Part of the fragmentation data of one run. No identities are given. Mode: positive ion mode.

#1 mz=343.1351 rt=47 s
Peak m/z,height
105.0322,0.378
106.0360,0.115
107.0379,0.052
137.0564,0.055
163.0743,1.000
164.0763,0.156
193.0483,0.068
202.0710,0.052
211.0919,0.068
212.0635,0.049
231.0492,0.070
241.9948,0.068
313.1991,0.052
327.0836,0.060

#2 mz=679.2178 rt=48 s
Peak m/z,height
147.0450,0.070
163.0799,0.052
236.9614,0.078
281.0347,0.055
287.9730,0.057
289.0333,0.068
337.1032,0.462
338.1076,0.153
360.0591,0.055
365.1314,1.000
366.1382,0.343
367.1370,0.096
553.4789,0.068
619.0279,0.057

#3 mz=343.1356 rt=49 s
Peak m/z,height
87.0427,0.035
105.0314,0.491
133.0890,0.044
157.0827,0.059
158.0840,0.037
163.0737,1.000
164.0384,0.038
164.0750,0.152
211.0947,0.045
229.0167,0.037
264.0770,0.054
283.0915,0.038
305.6833,0.044
307.0893,0.037

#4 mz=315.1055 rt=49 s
Peak m/z,height
94.0372,0.059
105.0309,0.493
106.0366,0.050
143.9609,0.062
149.0571,1.000
150.0600,0.173
150.0935,0.065
167.0595,0.059
177.0571,0.059
177.0885,0.255
245.2282,0.059
293.0354,0.056
313.1588,0.073

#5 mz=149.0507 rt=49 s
Peak m/z,height
105.0323,1.000
106.0355,0.260
113.9588,0.260
115.9990,0.312
131.0987,0.338
131.9652,0.286
131.9991,0.221
142.0612,0.299

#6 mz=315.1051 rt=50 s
Peak m/z,height
98.9742,0.062
105.0318,0.295
106.0344,0.100
143.1581,0.067
149.0580,1.000
150.0613,0.267
167.0697,0.060
170.9935,0.050
177.0901,0.217
246.0539,0.052
256.2716,0.050
291.8488,0.055
313.1599,0.107
315.1089,0.057

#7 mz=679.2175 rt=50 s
Peak m/z,height
151.9871,0.045
175.0495,0.043
327.1506,0.049
336.0130,0.054
337.1032,0.639
337.1693,0.052
338.1072,0.097
339.1046,0.052
345.1562,0.049
351.9936,0.047
365.1323,1.000
366.1363,0.243
367.1367,0.062
527.0198,0.043

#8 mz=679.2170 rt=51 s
Peak m/z,height
267.8771,0.050
337.1024,0.892
337.1913,0.053
338.1111,0.216
339.1000,0.050
365.1331,1.000
366.1381,0.327
367.1395,0.055
368.1280,0.055
374.0259,0.055
469.0624,0.074
662.1203,0.058

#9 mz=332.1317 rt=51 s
Peak m/z,height
105.0324,0.287
106.0330,0.093
140.0471,0.038
149.0581,1.000
150.0597,0.192
173.9727,0.043
185.0852,0.041
187.0025,0.045
227.2001,0.039
231.1458,0.045
256.0680,0.039
267.9845,0.038
270.8628,0.038
285.0920,0.048

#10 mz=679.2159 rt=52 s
Peak m/z,height
224.9282,0.023
251.9204,0.027
337.1029,0.657
338.1051,0.144
344.1598,0.029
365.1318,1.000
366.1378,0.218
367.2474,0.026
422.0266,0.024
422.9665,0.023
459.9655,0.025
491.0330,0.023
584.0349,0.024
594.0571,0.025

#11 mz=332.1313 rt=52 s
Peak m/z,height
105.0325,0.265
106.0344,0.037
141.1149,0.043
149.0578,1.000
149.1013,0.048
150.0600,0.159
150.0959,0.035
151.0254,0.039
151.0652,0.034
155.0268,0.035
183.1483,0.032
186.0847,0.032
245.1566,0.039
312.0425,0.034

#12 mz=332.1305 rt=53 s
Peak m/z,height
105.0316,0.347
106.0363,0.135
149.0573,1.000
150.0612,0.079
150.9863,0.042
151.0669,0.071
151.0938,0.042
251.9741,0.048
263.0603,0.059
277.1718,0.040
290.8783,0.048

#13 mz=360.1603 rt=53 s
Peak m/z,height
105.0318,0.293
106.0324,0.090
115.0012,0.045
118.9729,0.041
163.0732,1.000
164.0771,0.176
165.0816,0.041
225.1042,0.049
260.1052,0.053
269.0303,0.043
325.0182,0.043
342.2409,0.039

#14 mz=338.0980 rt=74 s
Peak m/z,height
114.0586,0.741
118.9165,1.000
141.0228,0.778
144.9573,0.704
187.1112,0.852
192.0660,0.778
225.1161,0.963
249.0413,0.926
267.0480,0.926
321.0303,0.704
322.0607,0.704
336.1917,0.852

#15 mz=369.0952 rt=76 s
Peak m/z,height
128.9857,0.167
154.9697,0.208
157.0815,0.208
169.0569,0.158
207.0628,0.242
226.0895,0.208
233.0721,0.317
309.2797,0.192
326.1121,0.175
338.9603,0.192
339.2130,0.192
345.0638,0.183
366.1331,1.000
367.1338,0.558

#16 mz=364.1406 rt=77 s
Peak m/z,height
105.0295,0.185
133.0270,0.154
163.0750,0.169
167.0652,1.000
169.0801,0.161
207.0612,0.200
243.0925,0.377
262.1000,0.161
266.9049,0.208
276.0308,0.192
284.0823,0.231
302.9951,0.169
306.0621,0.161
362.1253,0.161

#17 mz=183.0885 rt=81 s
Peak m/z,height
95.9750,0.377
97.9678,0.961
98.9663,0.325
108.0812,0.286
113.9619,0.299
118.9511,0.299
122.0941,0.286
131.9705,0.532
135.0780,0.325
140.0426,0.312
141.9568,1.000
159.9673,0.532
165.0863,0.468
167.1340,0.299

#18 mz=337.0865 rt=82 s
Peak m/z,height
107.0852,0.250
178.1035,0.273
180.0853,0.488
190.9846,0.227
196.8985,0.227
206.8668,0.307
216.9377,0.261
248.0871,0.239
249.0976,0.261
257.0912,1.000
262.8087,0.239
271.7403,0.284
273.0844,0.375
335.2189,0.250

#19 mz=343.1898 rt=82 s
Peak m/z,height
105.0326,0.178
106.0358,0.036
125.0956,0.021
149.9862,0.021
163.0729,0.407
164.0758,0.053
183.0966,1.000
184.1005,0.150
223.1278,0.021
243.0257,0.023
258.1017,0.022
262.1323,0.024
270.0812,0.022

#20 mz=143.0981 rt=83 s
Peak m/z,height
97.0990,0.142
98.1019,0.052
100.0343,0.037
104.0084,0.035
105.0660,0.041
107.0839,0.586
109.0424,0.044
112.0799,0.033
118.0441,0.185
120.0182,0.036
125.0947,1.000
126.0986,0.108
127.0506,0.064
141.1114,0.081

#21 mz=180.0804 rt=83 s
Peak m/z,height
91.0517,0.240
100.0313,0.171
141.9543,0.209
143.1037,0.652
144.0611,0.209
145.0225,0.177
159.0830,0.177
159.9697,0.342
162.0799,0.335
163.1315,0.152
166.0614,0.165
171.0845,1.000
173.0787,0.177
178.0983,0.158

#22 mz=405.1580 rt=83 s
Peak m/z,height
127.0026,0.099
129.0190,0.115
141.0214,0.121
149.0552,0.096
173.0476,0.145
199.0631,0.274
217.0683,0.140
245.0665,1.000
246.0716,0.208
247.0715,0.134
263.0770,0.332
341.1620,0.131
359.1713,0.414
360.1726,0.104

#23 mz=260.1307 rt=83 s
Peak m/z,height
118.0437,0.093
118.0595,0.053
125.0948,0.059
143.1047,0.220
144.0587,0.081
171.0843,0.134
174.0908,0.057
180.0887,1.000
181.0516,0.067
181.0896,0.079
199.0621,0.102
217.0705,0.093
243.0259,0.140
251.1413,0.059

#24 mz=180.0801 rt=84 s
Peak m/z,height
97.9649,0.368
107.0832,0.184
118.0400,0.304
125.0927,0.664
141.9538,0.224
143.1052,0.896
145.1273,0.232
155.0400,0.208
163.1318,0.192
165.0892,0.360
171.0834,1.000
172.0872,0.256
173.0797,0.216
178.0943,0.280

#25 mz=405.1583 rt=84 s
Peak m/z,height
105.0398,0.078
173.0491,0.141
181.0518,0.141
191.0562,0.090
199.0625,0.210
217.0713,0.139
227.0522,0.085
245.0668,1.000
246.0686,0.134
263.0759,0.307
264.0782,0.132
325.1472,0.083
341.1618,0.102
359.1726,0.285

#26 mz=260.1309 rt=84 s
Peak m/z,height
118.0400,0.084
125.0948,0.140
133.0477,0.109
143.1039,0.202
144.1063,0.137
149.0576,0.087
153.0650,0.093
162.0776,0.099
171.0809,0.304
180.0885,1.000
199.0612,0.121
217.0742,0.112
243.0295,0.307
245.0684,0.174

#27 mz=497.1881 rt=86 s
Peak m/z,height
125.0912,0.057
183.0272,0.039
184.1081,0.043
204.9412,0.038
259.0930,0.052
261.1066,0.041
267.1520,0.045
296.2229,0.039
337.1023,1.000
338.1037,0.165
339.0667,0.043
339.1126,0.125
348.1399,0.041
395.1170,0.039

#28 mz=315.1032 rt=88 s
Peak m/z,height
105.0324,0.458
143.1034,0.069
149.0583,1.000
150.0600,0.162
177.0905,0.118
203.1361,0.109
213.1099,0.065
222.9616,0.062
230.0680,0.075
269.0303,0.065
279.2311,0.069
288.1180,0.065
291.0750,0.065
313.1642,0.137

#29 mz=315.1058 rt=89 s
Peak m/z,height
105.0313,0.344
106.0332,0.052
140.1340,0.065
149.0573,1.000
149.1182,0.047
150.0634,0.095
155.0687,0.052
177.0902,0.097
183.0975,0.095
209.0658,0.062
217.1075,0.050
279.1433,0.067
295.1936,0.067
313.1590,0.145

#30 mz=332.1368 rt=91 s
Peak m/z,height
105.0307,0.224
107.0708,0.044
123.0383,0.045
133.0866,0.045
137.0562,0.040
142.9440,0.042
149.0583,1.000
150.0608,0.142
151.0644,0.038
153.0871,0.044
175.0889,0.042
279.0814,0.044
281.0878,0.049
303.0816,0.044

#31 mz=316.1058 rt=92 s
Peak m/z,height
95.0133,0.048
105.0325,0.428
106.0372,0.041
149.0582,1.000
150.0596,0.154
151.0586,0.030
174.9680,0.046
177.0929,0.035
183.0997,0.043
193.0923,0.041
230.0679,0.046
281.0478,0.061
299.1315,0.043

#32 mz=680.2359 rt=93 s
Peak m/z,height
143.1033,0.050
315.1194,0.057
337.1014,0.727
338.1021,0.147
339.1132,0.080
365.1333,1.000
366.1345,0.129
367.1357,0.042
381.0215,0.060
425.0090,0.047
480.0630,0.050
506.8912,0.047
519.9689,0.057
525.0953,0.047

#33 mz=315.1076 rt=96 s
Peak m/z,height
97.0649,0.055
105.0313,0.247
109.0403,0.045
149.0585,1.000
150.0610,0.207
159.0986,0.101
168.0065,0.043
177.0893,0.174
241.0956,0.043
249.0193,0.053
273.0070,0.043
277.0448,0.053
296.2296,0.045
313.1616,0.097

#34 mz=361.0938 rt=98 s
Peak m/z,height
95.0493,0.119
105.0314,0.269
106.0344,0.075
115.0609,0.072
140.0471,0.167
155.0677,0.176
163.0730,1.000
163.1052,0.078
199.0583,0.331
200.0669,0.072
207.0527,0.072
243.0939,0.078
294.1016,0.084
321.1122,0.119

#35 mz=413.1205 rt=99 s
Peak m/z,height
114.0543,0.551
129.0511,0.449
161.0019,0.551
169.0724,0.469
216.0191,0.469
249.7444,0.449
269.0921,0.469
334.0948,0.714
334.9932,0.449
338.0605,0.510
386.2318,0.469
392.9500,0.490
411.1268,0.653
411.4012,1.000

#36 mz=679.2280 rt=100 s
Peak m/z,height
125.0933,0.054
163.1076,0.051
208.9191,0.054
333.1942,0.054
337.1028,0.405
337.1726,0.051
338.1060,0.198
339.1078,0.054
365.1335,1.000
365.2038,0.056
366.1357,0.193
374.2139,0.056
389.0146,0.054
522.0016,0.066

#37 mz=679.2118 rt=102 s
Peak m/z,height
168.0786,0.045
319.7526,0.051
332.2261,0.047
337.1023,0.541
338.1071,0.103
353.1196,0.073
365.1334,1.000
366.1353,0.308
367.2852,0.053
368.1404,0.045
466.0357,0.051
517.1166,0.045
577.7142,0.047
599.5353,0.053

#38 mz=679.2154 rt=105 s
Peak m/z,height
293.1033,0.070
310.9475,0.058
314.0579,0.070
318.9851,0.081
337.1029,0.753
338.1090,0.171
339.1120,0.075
365.1340,1.000
366.1361,0.371
367.1371,0.081
382.0506,0.078
431.9393,0.061
453.0793,0.058
586.0687,0.064

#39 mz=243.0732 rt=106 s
Peak m/z,height
123.0031,0.139
140.0445,0.321
155.0691,1.000
156.0733,0.170
165.0539,0.336
168.0332,0.178
179.0647,0.170
181.0460,0.479
193.0465,0.255
195.0645,0.174
197.0803,0.143
207.0611,0.259
225.0727,0.255
225.1190,0.116

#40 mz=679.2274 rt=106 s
Peak m/z,height
163.0823,0.048
205.0521,0.055
217.9873,0.052
258.0218,0.038
287.0793,0.040
335.2079,0.044
337.1034,0.490
338.1069,0.137
365.1343,1.000
366.1375,0.124
366.1849,0.050
432.0551,0.038
433.0516,0.042
473.0406,0.040

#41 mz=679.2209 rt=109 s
Peak m/z,height
165.0533,0.055
178.9987,0.084
258.1016,0.048
309.1270,0.048
337.1009,0.470
337.1698,0.052
338.1048,0.080
339.1396,0.048
339.1835,0.055
364.9607,0.055
365.1325,1.000
366.1367,0.400
367.9408,0.057
598.9802,0.070

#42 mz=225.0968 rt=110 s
Peak m/z,height
98.9564,0.549
100.9300,0.490
105.0290,0.431
107.0810,0.451
111.0445,0.471
119.0855,0.490
133.0293,0.568
141.9580,0.862
149.0576,0.490
164.9971,0.431
167.0619,0.549
183.0297,0.431
186.9578,0.471
223.0952,1.000

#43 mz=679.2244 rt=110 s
Peak m/z,height
141.0912,0.051
337.1007,0.645
338.1064,0.147
365.1309,1.000
366.1345,0.325
460.0504,0.051
517.5370,0.053
545.1095,0.049
567.2772,0.043
569.0259,0.049
600.1097,0.045
617.5836,0.043
640.2689,0.051
660.0290,0.045

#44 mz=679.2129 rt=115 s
Peak m/z,height
97.9640,0.066
229.0045,0.086
259.0639,0.058
298.9733,0.058
337.1023,0.601
338.1039,0.177
339.1140,0.066
363.9550,0.064
365.1333,1.000
366.1359,0.313
386.7164,0.058
387.3539,0.061
515.0479,0.064
641.1927,0.064

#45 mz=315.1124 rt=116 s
Peak m/z,height
105.0324,0.283
106.0364,0.112
149.0576,1.000
150.0596,0.107
177.0901,0.093
187.0431,0.055
221.0241,0.057
231.0731,0.055
243.1712,0.057
246.9996,0.055
300.2569,0.057
313.0193,0.055
313.1621,0.212
313.2691,0.055

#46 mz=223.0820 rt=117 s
Peak m/z,height
96.9317,0.287
141.0463,0.312
141.9570,0.350
147.0448,0.325
147.0738,0.338
150.0602,0.312
159.0101,0.325
160.9924,0.287
161.0322,0.275
175.0363,0.275
197.1273,0.425
205.0823,1.000
207.0641,0.475
207.1389,0.450

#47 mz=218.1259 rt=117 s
Peak m/z,height
99.0424,0.061
105.0336,0.054
107.0831,0.063
119.0868,0.052
123.0795,0.079
147.0472,0.072
147.0762,0.052
155.1063,0.106
165.0869,0.140
182.9050,0.068
183.0986,1.000
184.1052,0.142
189.0442,0.054
215.0238,0.081

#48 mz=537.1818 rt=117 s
Peak m/z,height
116.0653,0.061
155.0762,0.061
179.0387,0.077
183.1105,0.061
221.0507,0.063
225.1072,0.159
232.9871,0.063
256.0487,0.063
337.1025,1.000
338.1062,0.389
339.1096,0.106
355.0662,0.101
365.1362,0.082
387.1622,0.066

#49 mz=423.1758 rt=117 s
Peak m/z,height
149.0590,0.055
168.9871,0.049
193.0812,0.053
211.0570,0.059
215.0151,0.051
221.0771,0.049
223.0923,1.000
224.0964,0.150
225.1077,0.542
226.1120,0.076
291.0815,0.049
305.1272,0.061
362.3448,0.051
403.3795,0.049

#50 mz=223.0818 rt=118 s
Peak m/z,height
91.0896,0.481
126.0960,0.426
138.0449,0.481
139.0488,0.519
141.0534,0.481
141.9545,0.834
161.1306,0.444
167.1062,0.444
170.1417,0.537
181.9286,0.426
182.0842,0.444
198.0915,0.537
205.0792,1.000
207.0988,0.704

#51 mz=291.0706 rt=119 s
Peak m/z,height
119.0465,0.086
123.0412,0.766
124.0453,0.130
139.0367,1.000
140.0407,0.104
143.0473,0.118
151.0374,0.124
165.0538,0.231
169.0439,0.089
189.0518,0.112
205.0874,0.121
207.0598,0.157
273.0736,0.109
289.2121,0.104

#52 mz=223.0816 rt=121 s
Peak m/z,height
99.0018,0.490
114.9648,0.490
135.0410,0.510
147.0713,0.490
148.1147,0.469
163.1025,0.490
164.9945,0.490
170.9621,0.469
183.0324,0.469
192.0383,0.469
204.9381,0.510
205.0805,0.755
207.0325,0.490
207.0963,1.000

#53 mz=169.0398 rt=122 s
Peak m/z,height
107.0860,0.053
109.0271,0.286
111.0045,0.241
124.0128,0.075
126.0286,0.158
127.0354,0.083
141.0525,1.000
142.0558,0.156
143.0553,0.085
149.0551,0.051
152.1034,0.087
154.0227,0.130
159.0653,0.053
167.1023,0.057

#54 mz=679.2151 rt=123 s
Peak m/z,height
105.0297,0.042
111.9809,0.045
225.1010,0.040
337.1020,0.574
338.1064,0.047
340.1326,0.045
363.1725,0.042
365.1335,1.000
366.1373,0.209
367.1393,0.096
505.4419,0.057
516.6058,0.043
551.7817,0.042
627.1712,0.042

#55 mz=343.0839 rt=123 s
Peak m/z,height
105.0315,0.485
135.0502,0.061
140.0430,0.075
155.0638,0.061
155.1034,0.059
163.0733,1.000
164.0749,0.198
165.0539,0.066
181.0480,0.341
182.0523,0.092
203.1008,0.059
234.0778,0.059
341.1209,0.082
341.1637,0.094

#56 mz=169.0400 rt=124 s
Peak m/z,height
109.0272,0.251
109.0630,0.086
110.0299,0.041
111.0056,0.147
111.0407,0.069
112.0445,0.052
125.0574,0.104
126.0279,0.158
139.0383,0.048
141.0524,1.000
142.0565,0.081
151.0363,0.068
151.0736,0.042
155.0266,0.043

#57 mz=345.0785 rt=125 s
Peak m/z,height
93.0659,0.085
105.0318,0.710
106.0353,0.113
123.0420,0.129
163.0730,1.000
164.0757,0.267
165.0503,0.138
193.0469,0.230
221.0435,0.110
308.0652,0.094
317.0963,0.126
318.1156,0.097
327.0880,0.154
328.0816,0.132

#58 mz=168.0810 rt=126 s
Peak m/z,height
98.0388,0.053
103.0542,0.062
109.0607,0.049
112.0454,0.121
117.0878,0.259
123.0405,0.062
123.0801,0.053
131.1045,0.277
132.1084,0.057
149.1155,1.000
150.1191,0.225
151.0733,0.070
152.1046,0.079
166.1378,0.075

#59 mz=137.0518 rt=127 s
Peak m/z,height
94.0397,0.911
104.0476,0.299
107.0830,0.343
112.0440,0.836
113.9587,0.299
117.0376,0.373
121.0503,0.373
122.0347,1.000
123.0436,0.463
135.0802,0.642

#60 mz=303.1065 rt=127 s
Peak m/z,height
94.0396,0.065
122.0341,0.244
123.0392,0.057
137.0581,1.000
138.0595,0.169
139.0675,0.028
141.0681,0.034
152.0596,0.028
153.0631,0.030
181.0586,0.028
212.0777,0.026
225.0867,0.036
273.1084,0.062
285.1111,0.039

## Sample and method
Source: Homo sapiens
Instrument: maXis
Material: skin swab
Study: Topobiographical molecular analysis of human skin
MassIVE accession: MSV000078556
